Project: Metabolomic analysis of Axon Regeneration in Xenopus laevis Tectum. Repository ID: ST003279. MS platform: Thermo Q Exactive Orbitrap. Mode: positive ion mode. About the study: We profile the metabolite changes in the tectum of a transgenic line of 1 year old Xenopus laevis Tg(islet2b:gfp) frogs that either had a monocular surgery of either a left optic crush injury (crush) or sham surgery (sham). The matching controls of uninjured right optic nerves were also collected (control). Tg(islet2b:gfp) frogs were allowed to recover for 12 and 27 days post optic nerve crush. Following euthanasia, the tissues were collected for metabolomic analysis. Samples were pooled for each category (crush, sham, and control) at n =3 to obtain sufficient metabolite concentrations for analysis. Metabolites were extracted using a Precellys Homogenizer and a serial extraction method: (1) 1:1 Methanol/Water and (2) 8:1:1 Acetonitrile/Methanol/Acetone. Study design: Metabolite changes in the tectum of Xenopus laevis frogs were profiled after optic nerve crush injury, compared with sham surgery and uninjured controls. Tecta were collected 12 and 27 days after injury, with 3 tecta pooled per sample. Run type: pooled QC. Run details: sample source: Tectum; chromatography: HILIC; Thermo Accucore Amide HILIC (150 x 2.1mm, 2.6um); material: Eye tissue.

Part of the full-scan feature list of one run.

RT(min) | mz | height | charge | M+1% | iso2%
0.05 | 83.061 | 7.0e7 | - | - | -
0.11 | 74.097 | 2.2e7 | - | - | -
0.11 | 146.117 | 1.3e6 | - | - | -
0.11 | 215.125 | 7.8e5 | - | - | -
0.11 | 255.156 | 5.7e5 | - | - | -
0.13 | 100.112 | 5.3e5 | - | - | -
0.17 | 83.061 | 7.3e7 | - | - | -
0.17 | 84.058 | 5.1e5 | - | - | -
0.18 | 83.061 | 6.8e7 | - | - | -
0.18 | 74.097 | 2.6e7 | - | - | -
0.20 | 81.045 | 1.0e7 | - | - | -
0.22 | 83.061 | 8.0e7 | - | - | -
0.22 | 104.107 | 1.3e7 | - | - | -
0.24 | 86.097 | 2.7e6 | - | - | -
0.24 | 125.107 | 1.2e6 | - | - | -
0.25 | 74.097 | 2.2e7 | 1 | 0 | -
0.25 | 104.107 | 1.6e7 | - | - | -
0.27 | 81.045 | 1.0e7 | 1 | 5 | 1
0.29 | 118.122 | 7.4e5 | - | - | -
0.31 | 74.097 | 1.8e7 | 1 | 0 | -
0.31 | 81.045 | 1.2e7 | 1 | 5 | -
0.31 | 95.061 | 1.0e7 | - | - | -
0.31 | 123.079 | 4.0e6 | - | - | -
0.32 | 83.061 | 7.3e7 | - | - | -
0.32 | 222.169 | 4.9e5 | - | - | -
0.34 | 95.061 | 9.3e6 | - | - | -
0.34 | 104.107 | 7.9e6 | - | - | -
0.36 | 83.061 | 7.1e7 | - | - | -
0.36 | 81.045 | 1.1e7 | 1 | 5 | -
0.38 | 95.061 | 9.4e6 | - | - | -
0.39 | 81.045 | 1.1e7 | 1 | 4 | 1
0.41 | 74.097 | 2.7e7 | - | - | -
0.41 | 86.097 | 3.6e6 | - | - | -
0.41 | 102.091 | 1.8e6 | - | - | -
0.41 | 88.112 | 1.2e6 | 1 | 7 | -
0.41 | 102.128 | 8.3e5 | - | - | -
0.46 | 81.045 | 1.1e7 | 1 | 5 | -
0.50 | 74.097 | 2.4e7 | - | - | -
0.50 | 125.107 | 1.3e6 | - | - | -
0.50 | 146.117 | 1.3e6 | 1 | 9 | -
